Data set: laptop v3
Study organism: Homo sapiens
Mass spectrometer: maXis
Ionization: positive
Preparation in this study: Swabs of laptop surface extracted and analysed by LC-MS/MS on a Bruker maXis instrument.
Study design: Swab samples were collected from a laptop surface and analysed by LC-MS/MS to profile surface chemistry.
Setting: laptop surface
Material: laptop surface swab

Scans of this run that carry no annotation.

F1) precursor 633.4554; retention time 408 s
317.1725	8
333.1588	8
605.8945	5
631.4188	23
633.4549	999

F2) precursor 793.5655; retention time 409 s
184.0744	19
331.2042	9
363.2338	9
365.1385	9
427.2897	9
466.3355	9
659.4823	9
789.4787	12
791.5081	23
793.5647	999

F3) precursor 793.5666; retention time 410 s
184.0747	26
288.0919	16
433.1535	30
437.2893	26
465.3463	14
563.3678	14
790.5263	17
791.5126	22
791.5638	13
793.5659	999

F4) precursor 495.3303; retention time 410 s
93.9371	158
125.0647	147
153.1374	158
189.0884	181
200.0858	158
211.0944	206
267.1295	152
493.3141	491
493.3446	579
495.3280	999

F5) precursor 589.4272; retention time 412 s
107.0486	26
125.0931	25
211.1419	28
291.1490	31
317.1724	75
411.3595	39
525.3655	26
587.3437	25
587.3931	31
589.4268	999

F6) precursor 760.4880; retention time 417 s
183.1032	45
184.0761	111
185.0790	63
333.2095	48
369.2937	82
421.2578	83
581.3509	49
756.9500	54
757.4906	70
760.4861	999

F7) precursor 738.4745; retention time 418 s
135.1193	34
485.3546	32
734.9417	36
735.3896	279
735.4988	64
735.9760	39
736.3932	167
736.4546	60
736.4872	75
738.4717	999

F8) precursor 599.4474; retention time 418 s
109.0974	150
145.1025	226
187.0645	150
211.0959	199
307.1874	148
317.1678	271
447.2952	224
483.3611	209
596.3898	150
599.4479	999

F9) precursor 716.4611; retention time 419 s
401.2340	21
633.4424	21
633.4797	18
634.4508	20
647.3358	35
712.4100	22
713.4586	34
713.9417	18
714.4617	47
716.4602	999

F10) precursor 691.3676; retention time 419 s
95.0832	42
195.0569	44
346.1661	41
391.2755	38
571.4173	210
572.4194	98
611.4058	87
687.4496	49
689.4512	109
691.3652	999

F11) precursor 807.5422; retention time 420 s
145.1034	34
184.0726	87
197.1093	41
551.2927	33
727.5331	31
735.4008	33
736.3880	47
751.5131	35
805.5673	48
807.5443	999

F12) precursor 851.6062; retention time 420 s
227.1286	6
351.2050	8
507.2812	6
597.3435	6
848.5283	9
848.5481	6
849.5728	17
849.6945	6
849.9969	6
851.6056	999

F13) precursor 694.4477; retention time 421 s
184.0739	17
225.0724	14
435.3199	14
690.4146	17
691.3672	360
691.5031	30
691.9319	14
692.3674	179
692.4535	47
694.4475	999

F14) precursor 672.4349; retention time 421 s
191.1437	13
306.1763	16
589.4262	19
590.4313	21
647.0396	15
669.4230	28
669.4536	28
670.1328	15
670.4456	26
672.4357	999

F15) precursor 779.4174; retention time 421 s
142.9357	70
239.0892	43
457.2851	41
485.2793	39
659.4695	130
660.4714	89
716.9435	37
775.4413	37
777.4971	95
779.4161	999

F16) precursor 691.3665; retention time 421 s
184.0723	56
209.1157	56
265.1010	48
391.2466	79
571.4156	246
572.4208	50
574.4408	50
646.0535	57
689.4568	134
691.3654	999

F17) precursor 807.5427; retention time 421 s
95.0816	157
184.0742	353
209.0755	144
495.3150	124
509.3417	132
551.2985	141
762.4798	112
804.5052	271
805.5381	291
807.5457	999

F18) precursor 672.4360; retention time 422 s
347.2562	25
473.3149	20
589.4380	17
607.0455	22
653.4354	17
668.9034	17
669.4210	33
670.4415	35
670.4916	21
672.4354	999

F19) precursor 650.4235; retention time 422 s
337.0981	16
646.4241	15
647.3478	38
647.4253	49
647.4479	35
648.3495	25
648.4154	27
648.4570	20
648.9212	20
650.4230	999

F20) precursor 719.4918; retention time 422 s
287.1558	18
419.2383	25
463.2524	25
650.4203	18
715.4549	17
716.4645	33
716.9574	34
717.4730	46
717.4911	56
719.4922	999

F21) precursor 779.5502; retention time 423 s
135.1172	90
170.0892	123
561.4261	90
579.3490	127
642.3652	99
659.4712	140
660.4731	162
775.5038	137
777.5096	123
779.5490	999

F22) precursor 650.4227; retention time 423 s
283.2630	23
325.1963	13
631.3834	12
647.3389	12
647.4448	29
647.9335	15
648.3742	16
648.4319	24
648.4696	17
650.4218	999

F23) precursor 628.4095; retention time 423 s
144.0769	18
319.2228	13
603.4005	12
606.7328	15
625.3782	24
625.4335	17
626.0693	19
626.3879	25
626.4451	14
628.4090	999

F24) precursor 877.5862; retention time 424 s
191.1132	38
243.0460	30
345.1424	32
547.3655	31
579.4203	29
873.4902	28
874.5554	30
875.5281	57
875.5742	52
877.5843	999

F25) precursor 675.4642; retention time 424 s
147.1097	15
299.1103	14
375.2179	14
419.2209	48
641.4227	19
650.9146	14
672.4276	94
672.9334	63
673.4386	41
675.4653	999

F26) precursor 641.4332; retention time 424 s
233.0294	31
345.2045	66
346.2069	32
455.3527	30
606.3964	105
606.8949	45
638.4137	51
639.4252	90
639.9276	27
641.4349	999

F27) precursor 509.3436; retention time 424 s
133.0608	114
179.1042	144
211.0967	220
227.1867	109
289.0238	102
299.2530	129
404.7352	118
415.2683	109
507.3350	207
509.3408	999

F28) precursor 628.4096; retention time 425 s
133.1021	14
333.1648	15
447.2869	15
505.3324	11
606.7148	13
625.3898	17
625.4359	18
626.3964	15
626.4364	14
628.4089	999

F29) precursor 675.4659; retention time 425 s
121.1024	26
365.1315	20
375.2043	19
419.2270	24
641.4291	53
642.4316	19
672.4226	60
672.9465	32
673.4667	40
675.4647	999

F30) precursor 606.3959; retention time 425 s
133.0860	13
171.0993	11
267.1185	16
283.2598	18
284.2667	12
603.4008	26
603.8712	11
604.4036	18
604.4528	13
606.3951	999

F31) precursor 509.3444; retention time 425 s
101.8606	114
161.1331	100
189.1237	98
195.0628	98
202.1442	122
209.0814	102
275.1017	169
507.3309	254
507.3745	132
509.3431	999

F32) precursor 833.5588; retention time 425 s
137.0634	21
183.0815	20
184.0730	37
235.1267	33
381.1965	22
551.3031	37
769.4755	20
831.0452	33
831.5391	35
833.5616	999

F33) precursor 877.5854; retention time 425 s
168.1108	97
276.1648	94
317.1690	124
337.2454	133
383.2103	103
515.3330	116
873.5742	197
874.8601	98
875.5866	241
877.5845	999

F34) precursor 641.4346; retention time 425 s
317.1719	65
345.2065	41
346.2132	34
606.3945	432
606.8998	261
607.3956	173
607.9009	37
638.3961	37
639.4211	109
641.4340	999

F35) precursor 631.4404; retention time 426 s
331.2057	22
333.1706	21
375.1987	59
428.3659	25
515.3826	23
628.4064	124
628.9072	71
629.4156	119
629.9109	38
631.4387	999

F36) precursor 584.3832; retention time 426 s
205.0754	12
261.1438	13
317.1681	17
421.2527	30
565.4125	15
566.4005	11
581.3991	22
582.3721	11
582.4088	17
584.3832	999

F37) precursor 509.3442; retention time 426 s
59.9958	94
131.0864	82
149.1295	79
197.0784	381
232.1290	85
251.1103	87
280.1680	80
313.2732	261
320.2222	79
509.3453	999

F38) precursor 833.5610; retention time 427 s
184.0751	105
227.1277	73
279.1504	83
293.2142	72
493.3452	78
501.3097	62
831.5267	113
831.5435	114
831.5637	150
833.5583	999

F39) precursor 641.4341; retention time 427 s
121.1047	29
197.0756	27
211.0971	26
437.3250	30
606.3914	156
606.8980	73
607.3911	39
638.4593	26
639.4562	78
641.4352	999

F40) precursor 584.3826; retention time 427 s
195.1024	13
261.1531	17
317.1700	14
331.1735	12
569.4095	12
581.3627	17
581.3991	14
581.8705	13
582.3833	11
584.3821	999

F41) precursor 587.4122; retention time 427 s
135.1161	18
239.1215	18
261.1449	24
331.1706	33
347.2492	17
584.3836	449
584.8841	300
585.3865	165
585.8867	37
587.4136	999

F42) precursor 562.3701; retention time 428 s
135.1192	14
177.1076	17
233.1111	30
235.1271	14
261.1451	20
321.2402	16
349.2641	14
559.4142	51
560.4114	39
562.3701	999

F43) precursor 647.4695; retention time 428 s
98.0633	111
103.0542	75
185.1113	72
321.1629	93
345.2022	138
431.3171	78
529.3533	103
644.4534	118
645.4259	149
647.4711	999

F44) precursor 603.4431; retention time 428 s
197.1344	43
246.1539	43
256.1374	32
305.1705	49
430.2181	37
431.2634	33
542.3415	35
600.4023	57
601.3932	35
603.4441	999

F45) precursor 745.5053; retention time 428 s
376.2004	24
401.2251	29
445.2517	25
463.2566	38
464.2537	22
669.9606	22
741.5200	29
742.4775	34
743.5208	23
745.5054	999

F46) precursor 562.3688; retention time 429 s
149.1350	12
177.1100	12
233.1180	23
261.1460	27
395.2612	13
423.3215	15
559.3484	14
559.4153	183
560.4204	150
562.3681	999

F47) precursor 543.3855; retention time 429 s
121.1065	19
148.0926	22
185.1165	19
195.0596	19
245.1550	20
505.2934	25
540.3530	180
540.8530	293
541.3568	196
543.3857	999

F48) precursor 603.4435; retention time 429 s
219.1374	62
246.1489	96
274.1376	73
275.1176	51
366.1284	54
370.1926	103
542.3373	97
543.3937	75
601.4171	94
603.4436	999

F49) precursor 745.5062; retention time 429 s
48.9967	36
193.0870	33
419.2373	71
447.2357	37
463.2598	36
465.1809	34
561.4716	35
741.4785	35
743.5049	36
745.5048	999

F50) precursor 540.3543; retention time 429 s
188.1046	12
201.1244	13
263.1169	15
265.1788	13
294.1949	12
313.2825	14
510.3379	14
537.3762	25
538.3370	14
540.3566	999

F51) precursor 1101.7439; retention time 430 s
360.2205	75
381.3471	103
591.3691	83
605.3938	80
619.3817	77
653.4362	74
1099.5381	79
1099.7053	90
1099.7561	86
1101.7421	999

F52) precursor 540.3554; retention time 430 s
137.1291	18
167.1082	20
177.0836	17
198.0903	22
313.2789	32
466.3206	18
509.1214	17
537.3663	41
538.3801	55
540.3560	999

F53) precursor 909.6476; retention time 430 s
441.2180	11
465.3152	15
507.3528	12
509.3460	12
531.3180	11
906.5660	11
906.6196	18
907.5471	19
907.6096	13
909.6486	999

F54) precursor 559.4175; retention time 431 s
219.0634	38
233.1138	55
261.1501	68
301.2109	213
302.2162	67
313.2735	58
347.2571	87
557.2485	37
557.3840	68
559.4164	999

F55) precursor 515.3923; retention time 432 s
157.0815	19
202.1185	21
239.2397	25
257.2496	20
288.1149	21
347.2169	31
361.2368	23
404.2063	36
513.3623	69
515.3914	999

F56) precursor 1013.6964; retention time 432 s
175.1152	38
404.2549	33
441.2258	44
491.3408	46
535.3880	37
640.4553	32
1010.5625	30
1011.6509	38
1011.6927	34
1013.6946	999

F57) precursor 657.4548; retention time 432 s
333.1679	96
345.2028	51
361.2104	71
447.2879	53
518.3437	57
518.8366	57
557.3991	53
654.4423	91
655.4394	83
657.4532	999

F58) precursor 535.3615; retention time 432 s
109.0655	147
197.0879	162
211.0947	321
251.2359	137
340.2958	202
346.0293	175
465.3170	159
533.3572	359
533.6668	159
535.3582	999

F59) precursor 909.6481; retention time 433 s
111.0796	7
441.2228	7
481.3480	6
506.3240	6
563.3841	6
905.5676	6
906.5999	7
907.5650	12
907.6033	9
909.6481	999

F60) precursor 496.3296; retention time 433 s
243.1242	14
243.1481	12
313.2782	18
365.1971	15
457.3251	16
466.3248	18
481.3518	15
493.3394	18
494.3351	17
496.3297	999

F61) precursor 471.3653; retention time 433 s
133.0996	22
135.1169	21
177.0911	20
177.1631	24
193.1927	25
225.1708	21
389.3699	21
432.1972	20
468.3324	21
471.3666	999

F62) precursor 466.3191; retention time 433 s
105.9222	14
137.1331	14
185.0599	14
197.0758	14
252.1382	14
329.2517	15
407.3325	36
463.2983	21
464.2755	15
466.3204	999

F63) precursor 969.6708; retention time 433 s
365.1386	38
422.2984	32
425.3260	34
505.3505	44
521.3390	33
522.3577	34
629.4156	36
965.5789	37
967.6979	31
969.6679	999

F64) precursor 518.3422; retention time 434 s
167.1040	126
197.1707	84
207.0573	111
209.0773	482
210.0799	110
247.1270	107
265.1017	101
515.3894	434
516.3853	520
518.3427	999

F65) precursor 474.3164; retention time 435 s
107.9167	16
171.1055	20
201.1539	19
286.2412	16
349.2680	22
350.2776	16
471.3626	222
472.3649	76
472.4355	17
474.3165	999

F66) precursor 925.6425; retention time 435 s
523.3579	136
524.3635	41
565.9461	20
677.9725	22
922.0068	81
922.5308	25
922.6033	23
923.0145	26
923.6180	37
925.6413	999

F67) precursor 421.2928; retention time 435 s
127.0268	113
191.1415	107
211.0323	121
233.0687	107
233.1446	107
256.2024	140
285.1925	132
385.3148	124
388.0324	121
421.2920	999

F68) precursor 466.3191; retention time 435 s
95.0832	47
137.0655	47
153.0547	96
212.1344	48
257.2443	48
313.2773	66
399.3066	51
419.2486	51
463.3200	55
466.3195	999

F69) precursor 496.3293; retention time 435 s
107.0837	262
195.0997	230
231.1329	192
243.1247	208
313.2718	475
378.2742	205
481.3568	273
493.3428	246
494.3599	289
496.3307	999

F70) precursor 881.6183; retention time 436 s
383.3077	19
384.3119	11
479.3270	17
549.2977	11
585.3327	14
841.5571	11
877.5806	13
878.5898	16
879.5735	23
881.6188	999

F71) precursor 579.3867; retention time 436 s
94.8701	67
134.1088	109
177.1659	66
209.1101	66
267.1205	183
323.1552	76
403.1644	82
576.3859	93
577.3776	216
579.3873	999

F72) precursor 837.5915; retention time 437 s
184.0685	9
335.1855	9
363.2142	8
521.3457	14
523.3640	15
524.3748	8
834.5109	13
834.5478	11
835.5692	23
837.5910	999

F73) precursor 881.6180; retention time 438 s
381.2049	43
521.3505	46
523.3602	89
546.3490	43
611.3868	68
878.0739	42
879.5828	54
879.6168	135
879.6837	56
881.6178	999

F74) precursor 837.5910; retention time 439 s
47.9336	14
279.1863	15
335.2102	16
337.1947	21
523.3672	16
647.4596	16
757.4852	18
834.5402	23
835.5643	39
837.5895	999

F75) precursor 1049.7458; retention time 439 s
211.0951	109
521.3423	88
523.3608	641
524.3640	158
525.3590	51
545.3445	115
547.3537	78
549.3754	999
550.3775	260
551.3839	111

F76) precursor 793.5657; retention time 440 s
303.1649	8
330.1655	7
485.2820	8
759.4766	7
789.5293	12
790.5085	10
790.8606	7
791.4828	11
791.5381	21
793.5651	999

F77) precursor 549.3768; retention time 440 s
209.0779	54
210.0774	46
211.0946	171
265.0978	47
267.1238	119
339.2925	55
430.0423	46
546.3547	61
547.3581	265
549.3755	999

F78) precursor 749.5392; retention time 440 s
404.2462	6
709.7824	5
746.5255	6
747.4752	14
749.5386	999

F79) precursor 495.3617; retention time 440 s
173.1290	56
182.9695	51
183.1055	71
231.0666	56
309.1704	59
335.8918	73
368.1485	54
381.2685	82
493.3510	83
495.3559	999

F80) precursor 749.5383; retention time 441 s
207.1189	7
209.0839	7
433.6698	6
547.3611	6
745.4968	6
746.5270	6
746.9717	8
747.4905	13
747.5097	8
749.5377	999

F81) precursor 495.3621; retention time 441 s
106.0716	504
109.0807	540
217.1414	927
239.1179	846
324.3553	504
341.8470	513
381.2948	612
492.3358	666
493.3275	666
493.3616	999

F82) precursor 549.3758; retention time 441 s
209.0758	33
211.0927	91
212.0965	32
245.0710	22
263.1653	24
339.2898	40
471.3602	24
485.2491	24
547.3610	320
549.3744	999

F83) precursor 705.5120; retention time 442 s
403.2538	6
571.3563	6
703.4716	15
705.5129	999

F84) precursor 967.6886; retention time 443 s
965.6288	12
967.6901	999

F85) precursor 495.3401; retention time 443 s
323.1834	6
339.2896	7
492.3372	6
493.3510	29
495.3391	999

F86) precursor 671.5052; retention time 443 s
233.0679	19
261.1299	22
401.2360	22
429.2874	16
627.0463	15
634.9445	18
668.4454	28
669.4495	19
669.9120	33
671.5035	999

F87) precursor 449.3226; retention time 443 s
119.0839	76
154.1224	80
193.0970	86
194.1549	81
263.1647	86
273.1317	81
339.8270	81
359.2390	81
365.2415	75
449.3189	999

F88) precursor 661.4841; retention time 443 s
627.8912	5
659.4420	17
661.4849	999

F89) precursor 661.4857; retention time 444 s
659.4339	12
661.4854	999

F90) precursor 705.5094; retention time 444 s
276.1607	16
363.1511	15
550.3922	15
585.4302	14
686.4720	16
689.4365	16
701.4894	22
702.4843	29
703.4874	40
705.5101	999

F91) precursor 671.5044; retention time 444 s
71.9655	36
373.2342	38
401.2315	72
419.2306	47
619.9032	38
639.5738	38
668.4458	42
669.3574	57
669.9551	56
671.5039	999

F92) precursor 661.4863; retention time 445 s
114.9757	12
215.1455	9
295.1578	13
333.1752	17
335.2176	10
388.0442	9
409.2405	12
641.4671	12
659.4463	25
661.4851	999

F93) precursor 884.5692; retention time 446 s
137.0609	100
493.3510	104
809.0186	68
880.6096	94
881.0437	82
881.5839	180
882.5547	198
882.5807	101
882.5925	163
884.5654	999

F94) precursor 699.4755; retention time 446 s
361.1838	32
362.9243	30
401.2323	128
402.2369	32
583.3082	33
695.4781	42
696.4609	44
697.4523	85
697.9582	45
699.4756	999

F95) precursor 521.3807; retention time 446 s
95.0832	146
183.1039	127
313.3238	148
315.2274	114
353.2650	143
470.3207	125
479.2754	177
506.4376	117
519.3544	286
521.3813	999

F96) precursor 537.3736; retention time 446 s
135.1215	121
194.0862	155
209.0725	126
220.2122	137
223.0928	152
281.1255	124
391.0309	124
518.3387	168
535.3636	467
537.3753	999

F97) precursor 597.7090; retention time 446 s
133.0986	173
177.1168	196
240.1527	175
271.2069	161
301.1778	231
319.2233	413
531.3829	173
561.3848	175
595.3860	453
597.7054	999

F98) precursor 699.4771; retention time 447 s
313.2713	29
337.1175	27
401.2333	152
445.2423	33
512.3668	32
583.3712	28
695.4489	26
696.4713	44
697.4744	72
699.4766	999

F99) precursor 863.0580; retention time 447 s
365.1307	40
793.5642	41
822.4911	61
858.8220	46
859.5379	116
859.5962	103
860.0734	52
860.5693	104
861.1052	44
863.0563	999

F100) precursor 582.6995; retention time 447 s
105.0727	94
147.1130	58
168.1108	67
254.8390	59
261.1470	73
548.3521	57
579.3856	107
579.4240	104
580.6791	80
582.7010	999
